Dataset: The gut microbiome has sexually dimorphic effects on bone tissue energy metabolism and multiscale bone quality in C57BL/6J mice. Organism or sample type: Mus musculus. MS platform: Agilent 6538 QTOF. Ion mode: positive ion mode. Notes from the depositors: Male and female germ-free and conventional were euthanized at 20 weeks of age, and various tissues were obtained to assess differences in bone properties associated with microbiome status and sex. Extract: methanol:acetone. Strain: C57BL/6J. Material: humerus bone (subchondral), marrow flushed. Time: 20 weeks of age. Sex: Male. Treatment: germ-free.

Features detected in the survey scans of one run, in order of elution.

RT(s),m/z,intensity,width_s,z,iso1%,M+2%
330,177.019,9.1e3,33,-,-,-
330,770.445,8.7e3,8,2,86,-
330,515.969,8.4e3,7,3,88,-
330,166.079,7.9e3,12,-,-,-
330,759.978,7.6e3,8,-,-,-
330,132.099,5.8e3,23,-,-,-
330,260.948,3.7e3,25,-,-,-
330,169.055,2.8e3,8,-,-,-
330,262.946,2.8e3,14,-,-,-
330,778.429,2.7e3,5,-,-,-
331,122.903,5.6e3,101,-,-,-
331,124.346,2.9e3,10,-,-,-
331,305.148,2.5e3,15,-,-,-
331,159.003,2.3e3,10,-,-,-
333,283.160,6.3e3,8,-,-,-
333,124.260,3.3e3,11,-,-,-
334,137.917,3.3e3,37,-,-,-
334,112.050,2.5e3,16,-,-,-
335,482.253,3.0e3,5,-,-,-
337,460.270,8.0e3,12,-,-,-
337,385.267,7.8e3,11,-,-,-
337,469.772,5.5e3,7,-,-,-
337,483.790,5.4e3,7,-,-,-
337,937.487,5.1e3,7,-,-,-
337,361.269,4.4e3,10,-,-,-
337,530.319,4.1e3,10,-,-,-
338,524.265,7.8e3,15,-,-,-
338,570.247,6.1e3,12,-,-,-
338,549.274,5.3e3,14,-,-,-
338,916.558,3.0e3,5,-,-,-
339,530.976,5.8e3,8,3,90,-
339,103.127,2.3e3,20,-,-,-
341,792.455,5.5e3,7,-,-,-
341,781.995,4.8e3,7,2,85,-
341,124.334,3.0e3,14,-,-,-
341,305.154,2.6e3,31,-,-,-
342,500.267,3.8e3,11,-,-,-
343,341.299,4.1e3,11,-,-,-
345,476.269,6.4e3,11,-,-,-
345,124.365,2.9e3,10,-,-,-
346,256.818,3.3e3,10,-,-,-
346,214.003,2.9e3,7,-,-,-
346,110.067,2.8e3,11,-,-,-
348,909.534,1.0e4,15,1,58,30
348,627.526,8.9e3,16,1,48,-
348,114.088,3.3e3,15,-,-,-
348,933.530,2.8e3,10,-,-,-
349,124.260,4.5e3,5,-,-,-
349,931.517,3.5e3,11,-,-,-
349,254.821,2.3e3,10,-,-,-
350,965.539,6.4e3,8,-,-,-
350,107.965,4.4e3,18,-,-,-
350,887.553,4.0e3,12,-,-,-
350,141.933,2.8e3,10,-,-,-
352,449.146,9.8e3,14,-,-,-
352,491.786,8.1e3,7,2,54,-
352,124.210,4.8e3,35,-,-,-
352,128.960,2.9e3,15,-,-,-
353,449.138,1.0e4,19,-,-,-
353,471.122,9.5e3,14,-,-,-
353,545.320,9.0e3,7,3,75,-
353,806.477,7.6e3,5,2,79,-
353,124.237,4.3e3,23,-,-,-
353,468.341,4.1e3,7,-,-,-
353,493.105,4.0e3,11,-,-,-
353,217.103,2.9e3,12,-,-,-
353,310.016,2.6e3,8,-,-,-
354,440.308,5.5e3,10,-,-,-
356,395.097,5.8e3,12,-,-,-
356,124.191,5.4e3,57,-,-,-
357,553.079,4.0e3,14,-,-,-
357,118.907,3.3e3,15,-,-,-
360,506.353,6.9e3,11,-,-,-
360,502.323,5.5e3,16,-,-,-
360,124.260,4.3e3,10,-,-,-
361,886.501,9.6e3,8,1,51,54
361,430.742,6.9e3,5,-,-,-
361,844.515,6.6e3,7,-,-,-
361,913.518,4.5e3,5,-,-,-
362,548.101,4.5e3,18,-,-,-
364,513.799,1.0e4,5,-,-,-
364,778.526,8.0e3,8,-,-,-
365,504.336,5.6e3,16,-,-,-
368,159.073,9.0e3,41,-,-,-
368,772.609,8.3e3,5,-,-,-
368,754.523,8.1e3,7,-,-,-
369,766.560,7.9e3,10,-,-,-
369,730.529,7.6e3,7,-,-,-
371,718.565,6.5e3,7,-,-,-
371,212.140,4.4e3,109,-,-,-
372,113.935,5.8e3,72,-,-,-
372,198.081,2.9e3,20,-,-,-
373,706.524,9.8e3,7,-,-,-
373,574.665,7.7e3,8,-,-,-
373,134.093,4.6e3,56,-,-,-
373,124.202,3.5e3,15,-,-,-
375,132.075,2.6e3,41,-,-,-
375,850.510,2.6e3,5,-,-,-
375,114.088,2.2e3,16,-,-,-
376,120.078,4.1e3,49,-,-,-
